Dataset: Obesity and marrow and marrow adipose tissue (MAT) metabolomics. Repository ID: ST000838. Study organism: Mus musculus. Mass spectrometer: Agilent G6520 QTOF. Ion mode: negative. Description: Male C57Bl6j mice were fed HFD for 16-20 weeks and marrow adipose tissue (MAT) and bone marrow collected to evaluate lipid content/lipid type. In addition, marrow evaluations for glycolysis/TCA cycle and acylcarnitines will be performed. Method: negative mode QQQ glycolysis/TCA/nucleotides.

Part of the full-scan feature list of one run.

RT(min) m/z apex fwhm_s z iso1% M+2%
18.30 347.073 3.3e3 6 - - -
18.32 165.021 4.4e3 10 1 19 -
18.45 257.823 3.6e3 120 - - -
18.47 258.838 3.0e3 12 - - -
18.47 256.838 2.5e3 12 - - -
18.49 255.832 3.9e3 6 - - -
18.50 335.812 2.2e3 12 - - -
18.52 180.860 2.7e3 13 - - -
18.52 336.816 2.5e3 12 - - -
18.52 260.839 2.0e3 13 - - -
18.52 529.296 2.0e3 44 - - -
18.59 255.826 3.8e3 170 - - -
18.62 503.280 4.5e3 565 - - -
18.84 274.055 2.9e3 131 - - -
18.87 325.022 6.4e3 145 - - -
18.87 345.093 3.7e3 144 - - -
18.89 327.021 2.8e3 143 1 20 -
18.89 504.297 2.2e3 36 - - -
18.95 513.299 2.3e3 264 - - -
19.05 501.270 2.7e3 554 - - -
19.13 490.284 2.0e3 343 - - -
19.28 362.054 1.4e4 9 1 14 -
19.32 134.896 4.4e3 21 - - -
19.35 194.910 2.8e3 19 - - -
19.35 136.894 2.5e3 11 - - -
19.38 529.295 2.1e3 218 - - -
19.43 219.848 1.9e3 89 - - -
19.47 289.913 1.9e3 142 - - -
19.52 268.904 2.5e3 363 - - -
19.63 488.287 3.7e3 417 - - -
19.63 462.273 2.9e3 347 - - -
19.65 473.272 2.0e3 354 - - -
19.75 444.244 3.0e3 481 - - -
19.88 505.284 1.9e3 170 - - -
19.91 489.282 5.9e3 567 - - -
19.96 275.021 5.7e3 9 - - -
19.96 504.302 2.0e3 9 - - -
20.00 504.297 2.3e3 97 - - -
20.11 487.287 1.1e4 562 - - -
20.11 530.322 2.2e3 422 - - -
20.18 274.054 2.3e3 20 - - -
20.24 742.072 1.6e4 10 1 28 8
20.24 620.023 9.9e3 10 1 24 6
20.28 134.038 1.9e3 10 - - -
20.31 116.027 8.8e3 10 - - -
20.31 378.994 7.8e3 10 1 15 15
20.31 407.284 3.6e3 380 - - -
20.31 377.997 2.6e3 11 - - -
20.33 197.042 7.6e4 10 - - -
20.33 191.022 5.2e4 10 1 7 -
20.33 301.016 1.1e4 10 1 10 -
20.33 294.996 7.1e3 12 1 15 -
20.33 111.010 6.2e3 10 - - -
20.33 372.974 5.3e3 11 1 20 14
20.33 300.019 3.0e3 10 - - -
20.33 417.101 2.7e3 13 - - -
20.33 294.000 2.0e3 11 - - -
20.33 411.081 2.0e3 12 1 29 -
20.34 196.038 2.3e3 12 - - -
20.46 196.980 4.5e3 9 - - -
20.59 433.299 4.9e3 371 - - -
20.78 274.055 2.4e3 180 - - -
20.87 461.273 9.2e3 550 - - -
21.09 463.271 4.3e3 485 - - -
21.24 339.037 2.1e3 86 - - -
21.24 166.977 2.0e3 7 - - -
21.39 426.025 1.1e4 10 1 14 5
21.42 345.093 3.2e3 104 - - -
21.47 289.913 1.9e3 89 - - -
21.80 345.012 5.5e3 10 - - -
21.84 504.300 1.9e3 140 - - -
21.97 808.124 1.7e4 9 1 33 15
21.97 327.021 2.2e3 141 1 16 -
21.99 403.559 8.5e3 10 2 33 -
22.22 442.022 5.8e3 10 1 20 -
22.50 364.893 7.2e3 810 - - -
22.60 310.905 5.9e3 705 - - -
22.62 513.300 1.9e3 105 - - -
22.70 249.033 3.7e3 29 - - -
23.18 249.036 3.2e3 6 - - -
23.31 249.036 3.6e3 172 - - -
23.31 290.906 2.1e3 10 - - -
23.43 289.913 2.4e3 248 - - -
23.78 505.992 4.0e3 11 1 17 -
23.78 313.911 2.2e3 214 - - -
24.17 290.910 1.9e3 444 - - -
24.39 314.909 3.7e3 391 - - -
24.54 521.987 2.9e3 15 1 17 -
24.59 259.924 2.4e3 376 - - -
24.61 292.894 6.4e3 489 - - -
25.10 276.935 2.0e3 99 - - -
25.12 311.911 3.0e3 452 - - -
25.14 257.928 2.8e3 533 - - -
25.29 474.846 2.1e3 213 - - -
25.32 313.911 2.2e3 188 - - -
25.38 370.872 2.6e3 376 - - -
25.72 338.900 2.4e3 266 1 17 -
25.83 336.902 1.1e4 394 - - -
25.83 366.890 3.8e3 597 - - -
25.90 396.869 5.2e3 226 - - -
26.00 337.902 2.9e3 315 - - -
26.05 335.906 3.4e3 299 - - -
26.21 332.920 2.2e3 390 - - -
26.58 154.949 1.6e4 464 - - -
26.61 172.960 3.8e4 499 - - -
26.63 155.949 2.0e3 229 - - -
26.64 174.958 4.3e3 620 - - -
26.69 330.923 4.1e3 783 - - -
26.71 173.960 4.4e3 382 - - -
26.74 136.938 2.4e3 299 - - -
26.83 517.289 2.1e3 8 - - -
26.91 530.323 2.8e3 43 - - -
26.91 490.285 2.0e3 22 - - -
26.93 416.272 2.1e3 77 - - -
26.93 472.253 1.9e3 181 - - -
26.94 280.986 2.4e3 59 - - -
26.96 461.273 1.0e4 105 - - -
26.96 473.274 2.5e3 72 - - -
26.98 487.287 1.3e4 119 - - -
26.99 407.284 5.5e3 77 - - -
26.99 463.272 4.5e3 88 - - -
26.99 119.019 2.0e3 309 - - -
27.01 635.362 2.1e3 133 - - -
27.03 330.981 5.6e3 42 1 11 -
27.03 505.283 2.2e3 122 - - -
27.03 250.983 1.9e3 110 - - -
27.04 504.300 2.5e3 39 - - -
27.06 433.299 7.4e3 84 1 33 -
27.06 489.282 7.0e3 116 1 30 -
27.08 394.979 3.0e3 27 - - -
27.08 470.260 3.0e3 153 1 39 -
27.08 538.964 2.4e3 13 - - -
27.09 380.980 7.3e3 26 1 10 -
27.09 488.286 4.5e3 107 - - -
27.09 444.977 4.0e3 19 - - -
27.11 588.961 1.9e3 18 - - -
27.13 248.976 6.1e4 31 - - -
27.14 430.977 5.1e3 15 - - -
27.14 462.274 3.1e3 91 - - -
27.14 515.288 2.8e3 106 1 49 75
27.14 494.974 2.1e3 19 - - -
27.16 390.256 2.0e3 77 - - -
27.18 501.270 3.1e3 176 - - -
27.21 503.280 5.0e3 133 - - -
27.21 444.245 2.9e3 96 - - -
27.21 249.977 1.9e3 22 - - -
27.23 513.300 2.7e3 174 - - -
27.23 257.822 2.3e3 195 - - -
27.23 502.267 2.2e3 39 - - -
27.26 227.204 2.6e3 16 1 18 -
27.27 421.229 7.4e3 16 1 28 -
27.27 265.150 4.0e3 15 1 17 -
27.27 449.294 2.5e3 86 - - -
27.29 230.989 2.3e3 100 - - -
27.34 297.155 3.2e3 14 - - -
27.34 241.220 2.3e3 15 - - -
27.36 293.182 2.4e3 18 - - -
27.39 311.172 7.6e3 10 1 19 -
27.39 255.825 2.3e3 232 - - -
27.41 219.848 2.0e3 73 - - -
27.42 325.187 4.8e3 14 1 31 -
27.44 284.271 2.1e3 79 - - -
27.46 585.347 1.1e4 13 1 40 12
27.46 621.324 1.0e4 13 1 44 47
27.47 530.320 2.3e3 77 - - -
27.49 447.274 2.0e3 134 - - -
27.52 504.295 2.2e3 62 - - -
27.52 517.282 1.9e3 7 - - -
27.57 529.295 2.5e3 171 - - -
27.79 473.274 1.9e3 34 - - -
27.94 289.912 2.2e3 320 - - -
28.02 311.911 2.1e3 278 - - -
28.07 261.059 1.9e3 118 - - -
28.09 327.021 3.1e3 274 1 25 -
28.25 444.247 2.1e3 22 - - -
28.25 329.096 1.9e3 153 - - -
28.54 515.287 2.0e3 165 1 43 -
28.58 261.061 2.3e3 14 - - -
28.70 211.934 2.0e3 354 - - -
29.03 330.982 3.0e3 7 - - -
29.20 388.136 2.2e3 242 - - -
29.35 250.983 2.0e3 50 - - -
29.40 330.979 2.8e3 96 - - -
29.48 347.091 2.2e3 253 - - -
29.86 433.298 2.0e3 73 - - -
29.93 314.908 2.1e3 9 - - -
30.28 248.047 2.1e3 227 - - -
30.91 330.920 2.3e3 7 - - -
30.91 488.279 1.9e3 23 - - -
31.06 461.274 2.5e3 125 - - -
31.45 249.035 9.3e3 231 - - -
31.59 248.046 2.5e3 80 - - -
31.65 330.978 2.0e3 22 - - -
31.75 330.976 2.0e3 7 - - -
31.85 249.037 8.9e3 6 - - -
32.15 249.032 9.4e3 28 - - -
32.38 119.020 1.9e3 126 - - -
33.19 197.810 2.0e3 355 - - -
33.99 249.036 1.1e4 11 - - -
